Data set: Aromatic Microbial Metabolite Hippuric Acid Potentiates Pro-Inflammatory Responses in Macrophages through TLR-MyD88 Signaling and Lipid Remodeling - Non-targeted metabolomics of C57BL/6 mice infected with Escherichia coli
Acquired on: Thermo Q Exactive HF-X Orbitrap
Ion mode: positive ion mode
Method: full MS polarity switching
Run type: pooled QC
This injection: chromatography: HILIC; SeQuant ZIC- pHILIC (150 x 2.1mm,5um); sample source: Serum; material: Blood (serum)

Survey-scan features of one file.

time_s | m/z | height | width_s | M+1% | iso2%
970 | 538.829 | 3.3e5 | 15 | - | -
970 | 475.875 | 3.1e5 | 18 | - | -
970 | 656.803 | 3.0e5 | 13 | - | -
970 | 234.947 | 2.8e5 | 19 | - | -
972 | 128.958 | 2.9e6 | 9 | - | -
972 | 128.958 | 2.1e6 | 4 | - | -
972 | 234.928 | 3.4e5 | 8 | - | -
973 | 84.911 | 4.7e5 | 19 | - | -
973 | 216.067 | 3.9e5 | 37 | - | -
975 | 356.856 | 3.4e6 | 10 | - | -
975 | 396.849 | 2.0e6 | 11 | - | -
975 | 462.821 | 1.6e6 | 9 | - | -
975 | 542.858 | 6.5e5 | 9 | - | -
975 | 374.893 | 6.4e5 | 10 | - | -
975 | 568.785 | 5.5e5 | 9 | - | -
975 | 458.875 | 3.0e5 | 12 | - | -
975 | 564.840 | 2.6e5 | 8 | - | -
976 | 290.885 | 6.3e6 | 10 | 3 | 6
976 | 334.874 | 1.3e6 | 10 | - | -
976 | 502.814 | 8.0e5 | 11 | - | -
976 | 396.875 | 6.7e5 | 10 | - | -
976 | 440.839 | 4.0e5 | 12 | - | -
976 | 418.857 | 3.8e5 | 10 | - | -
976 | 480.858 | 2.9e5 | 9 | - | -
976 | 408.820 | 2.8e5 | 9 | - | -
977 | 160.902 | 3.2e6 | 4 | - | -
977 | 194.085 | 2.3e6 | 4 | - | -
977 | 312.893 | 1.4e6 | 10 | - | -
977 | 290.911 | 1.0e6 | 10 | - | -
977 | 186.919 | 6.8e5 | 9 | - | -
977 | 224.913 | 6.8e5 | 10 | - | -
977 | 268.903 | 4.2e5 | 12 | - | -
977 | 144.931 | 3.2e5 | 7 | - | -
978 | 146.926 | 3.1e6 | 11 | - | -
978 | 228.910 | 9.8e5 | 9 | - | -
978 | 478.795 | 4.0e5 | 9 | - | -
978 | 342.848 | 3.7e5 | 10 | - | -
978 | 104.107 | 2.6e5 | 15 | - | -
979 | 280.873 | 9.4e5 | 11 | - | -
979 | 302.855 | 5.5e5 | 11 | - | -
979 | 145.931 | 3.6e5 | 10 | - | -
979 | 350.848 | 3.2e5 | 10 | - | -
981 | 94.930 | 6.1e6 | 5 | - | -
981 | 149.024 | 5.3e6 | 10 | - | -
981 | 118.087 | 4.9e6 | 8 | - | -
981 | 105.043 | 2.4e6 | 6 | - | -
981 | 122.946 | 1.5e6 | 12 | - | -
981 | 80.954 | 9.8e5 | 12 | - | -
981 | 372.830 | 8.1e5 | 10 | - | -
981 | 412.823 | 5.8e5 | 9 | - | -
981 | 328.866 | 3.6e5 | 9 | - | -
981 | 268.864 | 2.8e5 | 9 | - | -
982 | 135.102 | 4.8e6 | 34 | - | -
982 | 79.990 | 3.6e6 | 8 | 2 | -
982 | 200.894 | 2.6e6 | 11 | - | -
982 | 266.866 | 2.4e6 | 10 | - | -
982 | 258.891 | 1.5e6 | 11 | - | -
982 | 306.859 | 1.4e6 | 9 | - | -
982 | 306.884 | 3.8e5 | 10 | - | -
982 | 202.892 | 3.6e5 | 10 | - | -
982 | 494.769 | 3.0e5 | 7 | - | -
982 | 244.884 | 2.8e5 | 8 | - | -
983 | 388.804 | 5.2e5 | 8 | - | -
983 | 428.797 | 3.4e5 | 7 | - | -
984 | 114.092 | 5.1e6 | 42 | - | -
984 | 236.909 | 2.5e6 | 30 | - | -
984 | 217.108 | 1.9e6 | 38 | - | -
984 | 282.840 | 1.0e6 | 14 | - | -
984 | 322.832 | 7.4e5 | 9 | - | -
984 | 318.829 | 2.8e5 | 10 | - | -
985 | 284.838 | 2.8e5 | 11 | - | -
986 | 79.990 | 3.8e6 | 6 | - | -
986 | 216.868 | 9.0e5 | 14 | - | -
986 | 81.988 | 3.5e5 | 20 | - | -
986 | 404.778 | 3.3e5 | 10 | - | -
987 | 194.085 | 4.2e6 | 10 | - | -
987 | 96.928 | 1.9e6 | 12 | - | -
987 | 338.806 | 4.2e5 | 13 | - | -
988 | 176.876 | 5.9e6 | 13 | - | -
988 | 138.920 | 1.3e6 | 15 | - | -
988 | 178.874 | 1.2e6 | 13 | - | -
988 | 232.041 | 5.8e5 | 17 | - | -
988 | 198.923 | 4.1e5 | 15 | - | -
990 | 214.927 | 4.8e6 | 22 | - | -
990 | 350.777 | 2.9e5 | 14 | - | -
990 | 354.780 | 2.8e5 | 11 | - | -
990 | 212.090 | 2.6e5 | 20 | - | -
991 | 298.814 | 8.5e5 | 11 | - | -
991 | 243.981 | 8.1e5 | 15 | - | -
991 | 290.839 | 7.7e5 | 14 | - | -
991 | 216.926 | 3.6e5 | 19 | - | -
991 | 288.007 | 2.7e5 | 14 | - | -
991 | 314.788 | 2.6e5 | 9 | - | -
992 | 328.795 | 2.8e5 | 11 | - | -
993 | 149.024 | 5.5e6 | 24 | - | -
993 | 135.102 | 5.0e6 | 9 | - | -
993 | 252.883 | 1.9e6 | 16 | - | -
993 | 277.095 | 4.9e5 | 28 | 15 | -
993 | 252.050 | 4.1e5 | 18 | - | -
994 | 114.092 | 5.0e6 | 9 | - | -
994 | 171.113 | 3.7e6 | 48 | - | -
994 | 61.040 | 1.3e6 | 22 | - | -
994 | 312.821 | 6.2e5 | 16 | - | -
995 | 118.087 | 5.3e6 | 18 | - | -
995 | 334.803 | 3.7e5 | 18 | - | -
996 | 274.865 | 1.3e6 | 22 | - | -
996 | 296.847 | 7.8e5 | 24 | - | -
998 | 194.085 | 5.0e6 | 10 | - | -
998 | 472.811 | 3.4e5 | 13 | - | -
998 | 428.847 | 3.1e5 | 15 | - | -
998 | 488.785 | 2.6e5 | 14 | - | -
999 | 61.040 | 1.6e6 | 5 | - | -
999 | 91.054 | 1.2e6 | 27 | - | -
999 | 450.829 | 4.3e5 | 11 | - | -
1000 | 59.061 | 1.9e6 | 30 | - | -
1000 | 173.081 | 5.4e5 | 8 | - | -
1001 | 122.082 | 4.5e6 | 9 | - | -
1002 | 412.873 | 9.3e5 | 14 | - | -
1002 | 434.855 | 6.5e5 | 16 | - | -
1002 | 280.873 | 5.9e5 | 13 | - | -
1003 | 456.837 | 4.0e5 | 13 | - | -
1004 | 390.891 | 3.3e5 | 16 | - | -
1006 | 172.134 | 2.1e6 | 23 | - | -
1006 | 165.088 | 2.9e5 | 52 | - | -
1007 | 122.081 | 6.5e6 | 15 | - | -
1007 | 194.085 | 6.1e6 | 8 | - | -
1007 | 118.087 | 5.5e6 | 14 | - | -
1007 | 135.102 | 5.3e6 | 15 | - | -
1007 | 88.076 | 4.8e6 | 8 | - | -
1007 | 171.113 | 4.0e6 | 21 | - | -
1007 | 242.918 | 1.3e6 | 31 | - | -
1007 | 128.954 | 1.0e6 | 23 | - | -
1007 | 173.081 | 5.5e5 | 7 | - | -
1008 | 220.936 | 3.0e6 | 50 | - | -
1008 | 440.864 | 4.6e5 | 31 | - | -
1008 | 264.899 | 4.5e5 | 22 | - | -
1008 | 594.846 | 4.3e5 | 48 | - | -
1011 | 59.061 | 2.2e6 | 10 | 3 | -
1012 | 173.081 | 6.3e5 | 9 | - | -
1015 | 88.076 | 4.6e6 | 10 | - | -
1016 | 239.139 | 3.2e6 | 38 | - | -
1016 | 396.900 | 1.8e6 | 65 | - | -
1016 | 418.882 | 9.0e5 | 40 | - | -
1017 | 194.085 | 6.0e6 | 10 | - | -
1019 | 172.134 | 2.0e6 | 16 | - | -
1019 | 572.864 | 7.4e5 | 72 | - | -
1019 | 212.090 | 4.9e5 | 27 | - | -
1020 | 217.998 | 1.5e6 | 121 | - | -
1022 | 122.081 | 6.3e6 | 14 | - | -
1023 | 144.066 | 3.4e5 | 356 | - | -
1026 | 135.102 | 5.2e6 | 16 | - | -
1026 | 176.968 | 3.2e5 | 40 | - | -
1027 | 194.085 | 6.5e6 | 10 | - | -
1027 | 172.134 | 2.0e6 | 6 | - | -
1028 | 152.128 | 2.0e6 | 55 | - | -
1030 | 122.082 | 6.4e6 | 10 | - | -
1030 | 118.087 | 5.6e6 | 18 | - | -
1030 | 171.113 | 4.2e6 | 16 | - | -
1030 | 61.040 | 1.7e6 | 15 | - | -
1031 | 149.024 | 5.4e6 | 16 | - | -
1031 | 214.091 | 3.0e6 | 46 | - | -
1032 | 217.108 | 2.2e6 | 149 | - | -
1036 | 122.082 | 6.2e6 | 11 | 5 | -
1036 | 88.076 | 4.6e6 | 26 | - | -
1036 | 152.129 | 2.0e6 | 18 | - | -
1037 | 149.024 | 5.7e6 | 7 | - | -
1037 | 135.102 | 5.2e6 | 11 | - | -
1041 | 173.081 | 6.5e5 | 33 | - | -
1043 | 114.092 | 5.1e6 | 35 | - | -
1043 | 177.975 | 5.0e5 | 139 | - | -
1044 | 212.090 | 5.6e5 | 28 | - | -
1049 | 118.087 | 5.6e6 | 9 | - | -
1049 | 88.076 | 4.9e6 | 9 | - | -
1049 | 374.918 | 3.0e6 | 133 | - | -
1049 | 172.134 | 2.1e6 | 14 | - | -
1049 | 396.888 | 2.8e5 | 121 | - | -
1050 | 59.061 | 1.9e6 | 24 | - | -
1051 | 199.988 | 3.3e5 | 145 | - | -
1053 | 149.024 | 5.7e6 | 14 | - | -
1053 | 173.081 | 5.8e5 | 5 | 12 | -
1055 | 212.090 | 5.9e5 | 14 | - | -
1055 | 176.967 | 3.6e5 | 25 | - | -
1056 | 118.087 | 5.6e6 | 11 | - | -
1059 | 59.061 | 1.8e6 | 5 | - | -
1066 | 118.087 | 5.4e6 | 10 | - | -
1066 | 149.024 | 5.3e6 | 10 | - | -
1066 | 61.040 | 1.7e6 | 16 | - | -
1066 | 416.874 | 2.8e5 | 133 | - | -
1067 | 152.128 | 1.9e6 | 8 | - | -
1067 | 172.134 | 1.9e6 | 8 | - | -
1067 | 59.061 | 1.8e6 | 14 | 4 | -
1068 | 176.968 | 3.2e5 | 10 | - | -
1070 | 550.882 | 9.4e5 | 129 | - | -
1072 | 114.092 | 5.0e6 | 56 | - | -
1073 | 152.129 | 1.9e6 | 7 | - | -
1076 | 149.024 | 5.2e6 | 8 | - | -
1076 | 88.076 | 5.0e6 | 42 | - | -
1077 | 59.061 | 1.9e6 | 27 | - | -
1080 | 135.102 | 5.4e6 | 45 | - | -
1082 | 122.081 | 6.0e6 | 24 | - | -
1082 | 172.134 | 2.1e6 | 20 | - | -
1083 | 195.123 | 4.7e5 | 6 | - | -
1084 | 118.087 | 5.3e6 | 18 | - | -
1084 | 61.040 | 1.4e6 | 6 | - | -
1084 | 158.961 | 7.4e5 | 89 | - | -
1085 | 149.024 | 5.5e6 | 11 | - | -
1088 | 122.082 | 5.3e6 | 5 | - | -
1088 | 212.090 | 5.9e5 | 45 | - | -
1090 | 196.081 | 3.4e5 | 161 | - | -
1091 | 239.139 | 4.4e6 | 49 | - | -
1091 | 224.129 | 2.2e6 | 130 | - | -
1091 | 195.123 | 4.8e5 | 38 | - | -
1097 | 122.082 | 5.8e6 | 10 | - | -
1097 | 135.102 | 5.3e6 | 7 | - | -
1097 | 88.076 | 4.7e6 | 5 | - | -
1098 | 149.024 | 5.3e6 | 8 | - | -
1098 | 61.040 | 1.5e6 | 9 | - | -
1101 | 353.939 | 2.7e5 | 102 | - | -
1102 | 149.024 | 5.2e6 | 11 | - | -
1103 | 398.876 | 3.3e5 | 127 | - | -
1105 | 118.087 | 5.4e6 | 6 | - | -
1105 | 88.076 | 4.6e6 | 9 | - | -
1105 | 123.041 | 9.4e5 | 157 | - | -
1105 | 259.967 | 7.3e5 | 133 | - | -
1105 | 374.906 | 2.9e5 | 93 | - | -
1107 | 126.055 | 3.4e5 | 195 | - | -
1108 | 280.994 | 7.8e5 | 143 | - | -
1109 | 176.967 | 3.6e5 | 27 | - | -
1111 | 152.129 | 2.0e6 | 23 | - | -
1111 | 59.061 | 1.6e6 | 5 | - | -
1111 | 369.962 | 3.4e5 | 114 | - | -
1111 | 254.949 | 3.2e5 | 138 | - | -
1111 | 239.968 | 2.9e5 | 125 | - | -
1113 | 217.998 | 1.4e6 | 27 | - | -
1113 | 704.864 | 3.1e5 | 91 | - | -
1114 | 354.940 | 2.6e5 | 99 | - | -
1115 | 550.870 | 3.0e5 | 91 | - | -
1117 | 59.061 | 1.6e6 | 11 | - | -
1118 | 135.102 | 5.5e6 | 18 | - | -
1118 | 118.087 | 5.5e6 | 15 | - | -
1118 | 149.024 | 5.4e6 | 19 | - | -
1118 | 239.139 | 4.6e6 | 16 | - | -
1118 | 552.846 | 4.5e5 | 90 | - | -
1118 | 257.978 | 3.3e5 | 119 | - | -
1118 | 215.095 | 2.8e5 | 146 | - | -
1119 | 376.894 | 7.3e5 | 92 | - | -
1119 | 178.976 | 5.4e5 | 146 | - | -
1119 | 115.076 | 5.1e5 | 137 | - | -
1119 | 394.892 | 4.1e5 | 110 | - | -
1119 | 196.003 | 2.7e5 | 146 | - | -
1121 | 212.091 | 6.1e5 | 14 | - | -
1121 | 176.968 | 4.0e5 | 33 | - | -
1122 | 135.102 | 5.2e6 | 16 | - | -
1122 | 235.967 | 1.7e6 | 114 | - | -
1122 | 212.090 | 7.2e5 | 35 | - | -
1123 | 61.040 | 1.5e6 | 13 | - | -
1123 | 158.961 | 8.6e5 | 50 | - | -
1123 | 212.100 | 7.5e5 | 10 | - | -
1124 | 129.091 | 3.8e5 | 178 | - | -
1124 | 164.067 | 3.0e5 | 164 | - | -
1125 | 88.076 | 4.8e6 | 15 | - | -
1125 | 176.977 | 2.9e5 | 9 | - | -
1127 | 152.129 | 2.0e6 | 59 | - | -
1128 | 213.095 | 5.2e5 | 134 | - | -
1130 | 88.076 | 4.6e6 | 5 | - | -
1130 | 172.134 | 1.8e6 | 13 | - | -
1131 | 119.040 | 8.0e5 | 87 | - | -
1131 | 552.858 | 5.5e5 | 79 | - | -
1131 | 60.056 | 3.6e5 | 39 | - | -
1131 | 157.989 | 2.9e5 | 154 | - | -
1132 | 528.900 | 1.2e6 | 104 | 5 | -
1132 | 393.921 | 3.5e5 | 52 | - | -
1133 | 53.023 | 8.0e5 | 151 | - | -
1133 | 176.968 | 3.2e5 | 19 | - | -
1134 | 239.140 | 4.9e6 | 10 | - | -
1135 | 118.087 | 5.5e6 | 21 | - | -
1135 | 171.113 | 5.3e6 | 125 | - | -
1135 | 53.024 | 7.9e5 | 137 | - | -
1136 | 143.040 | 5.2e5 | 127 | - | -
1136 | 212.103 | 2.8e5 | 32 | - | -
1139 | 59.061 | 1.5e6 | 53 | - | -
1139 | 236.939 | 3.0e5 | 111 | - | -
1140 | 158.987 | 3.2e5 | 152 | - | -
1140 | 115.964 | 2.9e5 | 85 | - | -
1141 | 156.991 | 9.0e5 | 157 | - | -
1147 | 122.082 | 6.3e6 | 26 | - | -
1148 | 400.245 | 2.7e5 | 20 | - | -
1149 | 294.243 | 5.9e5 | 17 | - | -
1149 | 242.918 | 4.6e5 | 24 | - | -
1150 | 298.913 | 2.8e5 | 28 | - | -
1150 | 229.200 | 2.7e5 | 17 | - | -
1151 | 194.085 | 5.4e6 | 6 | - | -
1151 | 220.936 | 1.3e6 | 26 | - | -
1151 | 276.931 | 5.3e5 | 26 | - | -
1154 | 279.160 | 5.3e6 | 13 | 15 | -
1154 | 220.134 | 3.5e5 | 18 | - | -
1154 | 173.118 | 2.9e5 | 24 | - | -
1155 | 276.196 | 6.1e6 | 17 | 15 | -
1155 | 88.076 | 5.8e6 | 33 | - | -
1155 | 194.085 | 5.7e6 | 8 | - | -
1155 | 282.280 | 3.5e6 | 11 | 18 | -
1155 | 419.316 | 3.4e6 | 14 | 24 | 4
1155 | 109.102 | 3.1e6 | 25 | 9 | -
1155 | 228.196 | 2.2e6 | 18 | - | -
1155 | 278.248 | 1.2e6 | 14 | 22 | -
1155 | 155.107 | 1.2e6 | 26 | 11 | -
1155 | 228.233 | 1.1e6 | 13 | 14 | -
1155 | 263.237 | 8.1e5 | 14 | 18 | -
1155 | 168.139 | 8.1e5 | 16 | - | -
1155 | 161.097 | 7.3e5 | 18 | - | -
1155 | 234.186 | 5.8e5 | 18 | 19 | -
1155 | 296.259 | 4.7e5 | 15 | 22 | -
1155 | 209.191 | 4.5e5 | 20 | - | -
1155 | 278.212 | 4.1e5 | 14 | - | -
1155 | 212.165 | 4.0e5 | 17 | - | -
1155 | 222.149 | 3.9e5 | 15 | - | -
1155 | 298.275 | 3.8e5 | 16 | - | -
1155 | 191.180 | 3.8e5 | 20 | - | -
1155 | 200.165 | 3.7e5 | 20 | - | -
1155 | 284.295 | 3.6e5 | 13 | - | -
1155 | 270.280 | 3.4e5 | 14 | - | -
1155 | 327.079 | 3.3e5 | 16 | - | -
1155 | 297.291 | 3.2e5 | 13 | - | -
1155 | 81.070 | 3.1e5 | 18 | - | -
1155 | 211.170 | 2.7e5 | 24 | - | -
1155 | 224.201 | 2.7e5 | 13 | - | -
1156 | 194.118 | 1.1e6 | 194 | - | -
1156 | 64.016 | 8.1e5 | 139 | - | -
1156 | 337.260 | 8.0e5 | 20 | - | -
1156 | 166.087 | 4.3e5 | 16 | - | -
1156 | 127.112 | 3.8e5 | 72 | - | -
1156 | 355.369 | 3.6e5 | 13 | - | -
1156 | 383.141 | 3.3e5 | 15 | - | -
1159 | 339.346 | 2.0e6 | 13 | - | -
1159 | 256.264 | 1.5e6 | 13 | - | -
1159 | 200.201 | 5.8e5 | 14 | - | -
1159 | 107.049 | 5.1e5 | 30 | - | -
1159 | 310.311 | 3.1e5 | 13 | - | -
1161 | 128.954 | 1.1e6 | 99 | - | -
1161 | 122.097 | 7.3e5 | 16 | - | -
1161 | 219.048 | 3.7e5 | 13 | - | -
1161 | 236.074 | 3.2e5 | 11 | - | -
1162 | 114.092 | 5.7e6 | 62 | - | -
1163 | 171.113 | 3.6e6 | 7 | - | -
1164 | 194.085 | 3.7e6 | 6 | - | -
1165 | 532.440 | 3.9e5 | 20 | 27 | -
1170 | 172.134 | 4.3e6 | 13 | - | -
1170 | 85.051 | 3.5e5 | 85 | - | -
1171 | 61.040 | 1.7e6 | 69 | - | -
1171 | 200.108 | 2.9e5 | 15 | - | -
1173 | 147.056 | 5.0e5 | 25 | - | -
1176 | 217.108 | 2.3e6 | 39 | - | -
1177 | 194.085 | 3.8e6 | 16 | - | -
1178 | 114.092 | 6.3e6 | 10 | - | -
1178 | 135.102 | 5.3e6 | 44 | - | -
1178 | 263.082 | 7.1e5 | 17 | 18 | -
1180 | 239.140 | 4.2e6 | 5 | - | -
1180 | 171.113 | 3.4e6 | 14 | - | -
1180 | 144.983 | 1.9e6 | 31 | - | -
1180 | 151.097 | 1.8e6 | 23 | - | -
1181 | 114.092 | 6.3e6 | 6 | - | -
1181 | 202.181 | 1.5e6 | 45 | - | -
1184 | 135.102 | 5.4e6 | 12 | - | -
1185 | 88.076 | 5.0e6 | 23 | - | -
1186 | 195.123 | 2.9e6 | 25 | - | -
1186 | 151.097 | 2.2e6 | 6 | - | -
1189 | 171.113 | 3.3e6 | 6 | - | -
1189 | 194.085 | 3.1e6 | 10 | - | -
1189 | 152.129 | 2.1e6 | 12 | - | -
1191 | 151.097 | 2.7e6 | 6 | - | -
1191 | 144.983 | 1.9e6 | 16 | - | -
1194 | 104.071 | 6.5e6 | 16 | - | -
1194 | 135.102 | 5.4e6 | 39 | - | -
1195 | 172.134 | 2.6e6 | 13 | - | -
1201 | 171.113 | 2.9e6 | 8 | - | -
1201 | 217.108 | 2.4e6 | 6 | - | -
1201 | 61.040 | 1.4e6 | 10 | - | -
1202 | 151.097 | 3.5e6 | 8 | - | -
1202 | 168.124 | 2.4e6 | 29 | - | -
1202 | 279.160 | 2.2e6 | 24 | - | -
1202 | 122.082 | 2.2e6 | 62 | - | -
1202 | 144.983 | 1.8e6 | 8 | - | -
1206 | 114.092 | 6.2e6 | 27 | - | -
1206 | 88.076 | 4.6e6 | 19 | - | -
1207 | 239.140 | 4.5e6 | 16 | - | -
1213 | 168.124 | 3.2e6 | 10 | - | -
1213 | 279.160 | 2.3e6 | 24 | - | -
1213 | 326.379 | 1.3e6 | 22 | 21 | -
1214 | 172.134 | 2.3e6 | 19 | - | -
1221 | 88.076 | 3.8e6 | 7 | - | -
1222 | 171.113 | 2.7e6 | 15 | - | -
1226 | 88.076 | 3.9e6 | 12 | - | -
1228 | 114.092 | 6.3e6 | 22 | - | -
1228 | 151.097 | 6.0e6 | 29 | - | -
1228 | 168.124 | 3.6e6 | 13 | - | -
1231 | 135.102 | 5.3e6 | 14 | - | -
1231 | 152.129 | 1.9e6 | 285 | - | -
1231 | 173.081 | 8.3e5 | 275 | - | -
1232 | 239.140 | 5.1e6 | 23 | - | -
1233 | 195.123 | 3.8e6 | 37 | - | -
